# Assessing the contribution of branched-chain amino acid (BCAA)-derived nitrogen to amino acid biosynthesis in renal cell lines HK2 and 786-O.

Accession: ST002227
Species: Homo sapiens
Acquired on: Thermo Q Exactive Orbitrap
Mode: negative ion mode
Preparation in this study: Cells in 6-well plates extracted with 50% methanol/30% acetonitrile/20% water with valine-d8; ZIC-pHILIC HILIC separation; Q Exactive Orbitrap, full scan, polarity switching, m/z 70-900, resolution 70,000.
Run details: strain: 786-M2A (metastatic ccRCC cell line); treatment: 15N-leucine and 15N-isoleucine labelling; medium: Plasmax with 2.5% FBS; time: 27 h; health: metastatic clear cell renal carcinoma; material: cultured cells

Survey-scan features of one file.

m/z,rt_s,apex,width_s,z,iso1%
500.635,394,1.5e5,29,-,-
518.849,394,1.4e5,11,1,52
446.670,394,1.3e5,30,-,-
474.842,394,1.1e5,10,-,-
318.060,394,1.1e5,11,-,-
458.882,394,1.0e5,13,-,-
136.877,394,1.0e5,15,-,-
162.842,394,8.8e4,16,-,-
210.923,394,7.0e4,13,-,-
370.868,394,6.9e4,41,-,-
125.900,394,6.7e4,11,-,-
517.852,394,6.6e4,10,-,-
121.944,394,6.5e4,9,-,-
561.859,394,6.2e4,13,-,-
483.882,394,5.9e4,11,-,-
457.886,394,5.6e4,6,-,-
246.057,396,9.3e5,62,-,-
390.885,396,3.9e5,19,-,-
310.902,396,2.8e5,23,-,-
290.905,396,2.5e5,24,-,-
210.842,396,2.4e5,25,-,-
396.865,396,2.3e5,22,1,41
174.946,396,2.3e5,20,-,-
315.904,396,2.0e5,33,-,-
272.795,396,2.0e5,35,-,-
392.882,396,1.9e5,19,1,31
132.946,396,1.9e5,18,-,-
292.891,396,1.4e5,28,-,-
154.880,396,1.3e5,29,-,-
262.783,396,8.9e4,11,-,-
562.856,396,8.8e4,9,-,-
138.875,396,8.5e4,11,-,-
238.007,396,7.6e4,13,-,-
413.879,396,7.3e4,13,-,-
363.971,396,6.5e4,6,-,-
134.943,396,6.3e4,16,-,-
444.864,396,5.7e4,8,-,-
130.889,397,6.2e5,10,1,15
128.892,397,5.6e5,27,1,15
152.883,397,4.0e5,30,-,-
380.905,397,3.1e5,22,1,27
164.839,397,8.0e4,14,-,-
395.868,397,6.7e4,13,-,-
264.780,397,6.4e4,18,-,-
248.054,398,3.6e5,63,-,-
358.912,398,1.2e5,11,-,-
212.839,398,1.2e5,39,-,-
302.927,398,1.2e5,34,-,-
278.937,398,8.1e4,33,-,-
436.889,398,7.7e4,28,-,-
510.875,398,5.8e4,23,-,-
311.911,399,7.4e5,45,-,-
144.869,399,4.6e5,35,-,-
174.954,399,1.4e5,28,-,-
148.863,399,1.3e5,36,-,-
316.901,399,1.1e5,43,-,-
357.915,399,6.3e4,23,-,-
306.012,399,6.1e4,13,-,-
253.941,401,2.2e5,40,-,-
199.953,401,1.9e5,36,-,-
434.892,401,1.7e5,34,-,-
178.054,401,1.1e5,58,-,-
355.918,401,9.5e4,32,-,-
304.015,401,8.6e4,32,-,-
146.866,402,4.2e5,36,-,-
251.945,402,2.7e5,42,-,-
333.915,402,2.3e5,41,-,-
98.974,402,1.4e5,48,-,-
204.825,402,9.0e4,18,-,-
247.060,402,8.9e4,45,-,-
242.961,402,5.5e4,23,-,-
76.970,403,1.2e5,10,-,-
301.931,403,6.1e4,19,-,-
255.938,403,5.7e4,34,-,-
117.019,404,1.9e5,28,-,-
356.915,404,1.7e5,31,-,-
277.931,404,1.5e5,37,-,-
96.977,404,1.3e5,5,-,-
235.931,404,8.5e4,41,-,-
93.019,404,6.5e4,17,-,-
276.931,406,7.7e5,37,-,-
257.924,406,2.6e5,37,-,-
259.920,406,1.8e5,39,-,-
346.890,406,1.5e5,38,-,-
96.960,406,1.4e5,10,-,-
260.917,406,1.1e5,33,-,-
433.896,406,8.6e4,32,-,-
435.892,406,6.3e4,28,-,-
258.920,407,9.4e5,37,-,-
329.922,407,8.2e5,40,-,-
254.938,407,4.7e5,41,-,-
275.935,407,2.2e5,36,-,-
406.902,407,1.8e5,36,-,-
334.912,407,1.2e5,40,-,-
216.964,407,9.5e4,31,-,-
128.900,407,8.3e4,46,-,-
197.957,408,3.9e5,38,-,-
110.899,410,8.5e4,36,-,-
215.021,411,6.9e4,14,-,-
321.003,412,2.3e5,32,-,-
132.886,412,1.4e5,15,-,-
96.966,412,1.2e5,25,-,-
200.951,412,1.0e5,36,-,-
319.006,414,5.5e5,33,-,-
282.033,414,2.9e5,32,-,-
96.960,414,1.1e5,24,-,-
99.970,414,1.0e5,55,-,-
278.928,414,9.3e4,33,-,-
217.037,414,6.9e4,12,-,-
112.017,415,1.7e5,8,-,-
318.009,415,1.5e5,33,-,-
96.980,415,8.6e4,6,-,-
247.040,415,8.0e4,21,-,-
96.967,417,1.0e5,19,-,-
193.978,417,9.8e4,24,-,-
197.973,417,7.5e4,23,-,-
286.880,417,5.7e4,26,-,-
284.029,419,5.7e4,19,-,-
89.024,420,4.3e5,32,-,-
303.979,420,5.5e4,18,-,-
195.976,421,1.5e5,26,-,-
93.019,421,6.1e4,15,-,-
87.009,423,2.6e5,40,-,-
140.976,423,1.6e5,27,-,-
89.969,423,7.2e4,18,-,-
144.970,423,6.1e4,11,-,-
117.019,424,5.4e5,14,-,-
196.065,424,1.6e5,43,-,-
142.972,424,1.5e5,23,-,-
108.902,424,1.1e5,43,-,-
87.972,424,1.0e5,19,-,-
248.979,424,8.0e4,17,-,-
348.887,424,7.6e4,34,-,-
301.982,424,6.8e4,10,-,-
112.985,425,2.8e5,41,-,-
150.889,425,1.2e5,43,-,-
96.961,425,8.1e4,8,-,-
100.971,425,7.2e4,26,-,-
187.097,425,5.6e4,42,-,-
126.903,426,1.3e5,40,-,-
102.019,426,9.9e4,16,-,-
118.899,426,6.8e4,24,-,-
96.922,428,8.7e5,11,-,-
232.051,428,3.5e5,11,-,-
112.023,428,3.2e5,5,-,-
183.082,428,2.7e5,38,-,-
88.004,428,2.1e5,24,-,-
116.035,428,2.0e5,34,-,-
99.926,428,2.0e5,78,-,-
234.048,428,2.0e5,13,-,-
218.040,428,1.4e5,9,-,-
76.970,428,1.1e5,14,-,-
320.006,428,1.0e5,27,-,-
114.031,428,9.8e4,9,-,-
395.153,428,8.9e4,8,-,-
204.040,428,8.2e4,9,-,-
438.984,428,6.1e4,8,-,-
357.179,428,5.5e4,11,-,-
137.001,428,5.5e4,15,-,-
392.023,429,4.1e5,5,-,-
216.043,429,3.9e5,9,-,-
390.029,429,3.0e5,8,-,-
254.033,429,2.7e5,14,-,-
269.058,429,2.5e5,6,-,-
313.048,429,2.3e5,6,-,-
256.030,429,2.2e5,10,-,-
193.013,429,1.9e5,9,-,-
131.035,429,1.6e5,36,-,-
98.974,429,1.5e5,24,-,-
487.013,429,1.4e5,6,-,-
142.051,429,1.2e5,32,-,-
360.010,429,1.1e5,9,-,-
139.984,429,1.0e5,5,-,-
427.908,429,1.0e5,6,-,-
365.888,429,1.0e5,10,-,-
393.156,429,9.3e4,9,-,-
377.148,429,8.4e4,8,-,-
348.875,429,7.4e4,10,-,-
138.875,429,7.4e4,5,-,-
136.877,429,6.5e4,4,-,-
212.928,430,6.3e5,8,-,-
469.002,430,5.5e5,8,1,39
361.007,430,3.8e5,9,1,21
268.901,430,3.7e5,32,-,-
179.056,430,3.5e5,14,-,-
366.885,430,3.1e5,9,-,-
345.010,430,3.0e5,11,-,-
245.043,430,2.2e5,38,1,14
371.947,430,2.0e5,11,-,-
270.898,430,1.7e5,32,-,-
238.025,430,1.7e5,17,-,-
163.024,430,1.5e5,14,-,-
369.950,430,1.4e5,10,-,-
429.905,430,1.3e5,8,-,-
468.006,430,1.2e5,9,-,-
242.103,430,1.1e5,13,-,-
373.944,430,9.5e4,11,-,-
376.118,430,9.0e4,6,-,-
347.007,430,8.7e4,11,-,-
431.902,430,7.9e4,14,-,-
473.096,430,7.1e4,9,-,-
226.108,430,7.0e4,9,-,-
240.022,430,6.6e4,15,-,-
273.101,431,4.8e5,13,1,23
575.111,431,2.6e5,7,-,-
130.051,431,2.0e5,37,-,-
576.109,431,1.7e5,7,-,-
140.071,431,1.1e5,20,-,-
131.084,431,1.1e5,51,-,-
223.108,431,7.4e4,14,-,-
103.003,431,6.6e4,18,-,-
244.059,433,6.4e5,11,1,9
100.985,433,4.4e5,6,-,-
135.894,433,3.8e5,14,-,-
329.152,433,2.7e5,10,1,23
145.050,433,1.1e5,53,-,-
290.060,433,1.0e5,13,-,-
269.900,433,8.7e4,9,-,-
125.900,433,7.4e4,8,-,-
76.959,433,7.2e4,17,-,-
112.999,433,7.2e4,28,-,-
417.179,433,6.6e4,27,-,-
165.040,434,6.4e5,142,-,-
121.029,434,6.4e5,15,-,-
132.954,434,3.5e5,9,-,-
162.040,434,1.7e5,10,-,-
118.951,434,1.2e5,18,-,-
161.045,434,1.2e5,17,-,-
189.076,434,1.0e5,11,-,-
328.168,434,8.4e4,10,-,-
146.045,434,6.9e4,13,-,-
191.019,434,6.6e4,14,-,-
101.024,435,7.8e5,9,-,-
130.957,435,7.0e5,10,-,-
138.860,435,3.4e5,36,-,-
238.127,435,3.1e5,14,-,-
137.891,435,1.5e5,20,-,-
256.236,435,1.2e5,105,-,-
533.052,435,1.0e5,6,-,-
256.059,435,9.0e4,12,-,-
215.092,435,9.0e4,18,-,-
172.842,435,8.7e4,12,-,-
284.267,435,8.5e4,59,-,-
103.999,436,5.4e5,45,-,-
123.902,436,4.2e5,8,-,-
82.954,436,1.8e5,10,-,-
160.097,436,1.4e5,17,-,-
174.828,436,1.3e5,28,-,-
171.102,436,1.2e5,142,-,-
93.019,436,9.9e4,14,-,-
147.030,436,8.9e4,12,-,-
258.982,436,6.4e4,19,-,-
227.128,436,6.4e4,11,-,-
199.133,436,5.8e4,108,-,-
170.833,438,5.4e5,32,-,-
185.081,438,9.5e4,118,-,-
115.053,438,7.0e4,42,-,-
213.186,438,6.4e4,103,-,-
174.839,438,5.9e4,12,-,-
154.037,439,2.6e5,102,-,-
146.024,439,2.5e5,143,-,-
125.900,439,1.9e5,5,-,-
153.868,439,6.3e4,17,-,-
158.983,440,7.9e4,15,-,-
141.017,440,7.6e4,16,-,-
76.970,442,1.9e5,13,-,-
197.807,442,1.6e5,27,-,-
195.810,442,1.5e5,23,-,-
455.080,442,7.5e4,13,-,-
206.103,442,6.9e4,19,-,-
260.979,442,6.0e4,12,-,-
204.087,442,5.6e4,9,-,-
168.836,443,3.2e5,35,-,-
172.829,443,2.7e5,28,-,-
134.061,443,1.9e5,20,-,-
199.804,443,9.4e4,23,-,-
172.142,444,7.2e4,143,-,-
264.160,444,6.9e4,107,-,-
129.092,445,6.4e5,43,-,-
114.056,445,5.9e5,38,-,-
138.019,445,5.2e5,26,-,-
152.035,445,2.4e5,38,-,-
202.048,445,9.1e4,18,-,-
84.009,447,3.9e5,115,-,-
98.025,447,2.8e5,146,-,-
202.997,447,6.1e4,17,-,-
76.970,448,2.2e5,6,-,-
173.828,449,6.0e5,27,-,-
116.928,449,2.9e5,16,-,-
115.040,449,2.6e5,112,-,-
175.825,449,7.2e4,23,-,-
365.888,449,5.7e4,21,-,-
335.049,450,8.9e5,17,1,10
112.017,450,1.7e5,12,-,-
346.878,450,1.2e5,21,-,-
226.976,450,7.0e4,12,-,-
172.957,452,8.6e5,8,-,-
102.056,452,3.7e5,23,-,-
168.018,452,2.0e5,17,-,-
96.009,452,1.8e5,33,-,-
189.002,452,1.7e5,18,-,-
219.164,452,9.7e4,97,-,-
220.992,452,6.4e4,19,-,-
166.013,453,3.0e5,21,-,-
165.005,453,2.3e5,27,-,-
224.979,453,1.8e5,19,-,-
213.784,453,9.6e4,24,-,-
211.786,453,7.0e4,19,-,-
215.781,453,6.6e4,26,-,-
127.040,453,6.4e4,99,-,-
85.029,454,3.0e5,50,-,-
102.064,454,1.7e5,28,-,-
139.026,454,1.2e5,18,-,-
228.995,456,7.7e4,18,-,-
357.031,456,6.9e4,14,-,-
144.975,457,2.4e5,30,-,-
223.028,461,8.3e4,97,-,-
246.897,461,7.0e4,37,-,-
122.025,462,6.0e4,36,-,-
84.009,463,3.7e5,20,-,-
76.970,463,2.5e5,23,-,-
167.057,463,1.2e5,187,-,-
239.059,463,9.6e4,108,-,-
180.926,463,8.2e4,40,-,-
286.890,463,6.1e4,36,-,-
352.862,463,5.7e4,24,-,-
259.058,465,1.3e5,24,-,-
130.095,465,6.7e4,104,-,-
89.024,466,2.6e5,19,-,-
203.053,466,1.9e5,22,-,-
243.046,466,6.3e4,20,-,-
260.997,467,2.6e5,37,-,-
93.001,467,2.0e5,94,-,-
285.045,467,7.1e4,27,-,-
138.019,468,5.2e5,28,-,-
244.067,468,2.8e5,29,-,-
262.995,468,2.4e5,34,-,-
134.061,470,2.0e5,31,-,-
134.894,472,4.7e5,16,-,-
90.971,474,2.8e5,15,-,-
96.977,474,2.3e5,46,-,-
121.029,475,7.7e5,69,-,-
127.897,475,2.7e5,29,-,-
78.919,475,1.1e5,45,-,-
94.993,475,7.4e4,14,-,-
114.056,476,3.8e5,5,-,-
124.122,476,1.8e5,6,-,-
152.035,476,1.8e5,13,-,-
164.038,477,1.2e5,20,-,-
154.947,479,5.7e5,19,-,-
127.897,479,2.9e5,9,-,-
119.947,479,8.9e4,55,-,-
95.980,480,3.4e5,54,-,-
289.069,480,7.3e4,19,-,-
96.977,481,2.6e5,15,-,-
76.970,481,2.4e5,10,-,-
253.092,481,1.3e5,22,-,-
245.114,481,5.8e4,25,-,-
394.971,481,5.8e4,13,-,-
129.092,482,6.3e5,32,-,-
84.009,482,3.9e5,16,-,-
80.917,482,1.4e5,43,-,-
223.798,484,3.1e5,85,-,-
85.029,484,3.0e5,18,-,-
102.064,484,2.3e5,588,-,-
267.025,484,1.5e5,19,-,-
173.093,484,1.3e5,23,-,-
112.017,484,6.2e4,20,-,-
221.800,485,2.3e5,83,-,-
225.795,485,1.7e5,89,-,-
289.007,485,6.8e4,18,-,-
78.919,486,1.1e5,9,-,-
330.861,486,6.5e4,76,-,-
184.967,487,1.9e5,76,-,-
247.047,487,8.8e4,19,-,-
94.993,489,6.5e4,11,-,-
95.980,490,3.6e5,10,-,-
114.056,490,3.5e5,17,-,-
332.859,490,7.0e4,62,-,-
132.923,490,6.6e4,71,-,-
273.883,490,6.3e4,55,-,-
102.056,491,4.1e5,13,-,-
146.966,491,3.5e5,38,-,-
78.919,493,1.1e5,6,-,-
125.900,494,7.4e5,81,-,-
116.928,494,6.4e5,38,-,-
103.999,494,4.2e5,25,-,-
272.883,494,2.7e5,75,-,-
183.015,494,1.9e5,42,-,-
80.917,494,1.7e5,5,-,-
219.184,494,8.1e4,90,-,-
96.977,495,2.5e5,5,-,-
334.896,495,1.6e5,55,-,-
94.993,495,5.7e4,8,-,-
252.884,496,1.5e5,83,-,-
129.092,498,6.1e5,20,-,-
254.882,498,1.7e5,85,-,-
155.947,498,7.5e4,57,-,-
222.914,498,5.7e4,53,-,-
76.970,499,2.7e5,27,-,-
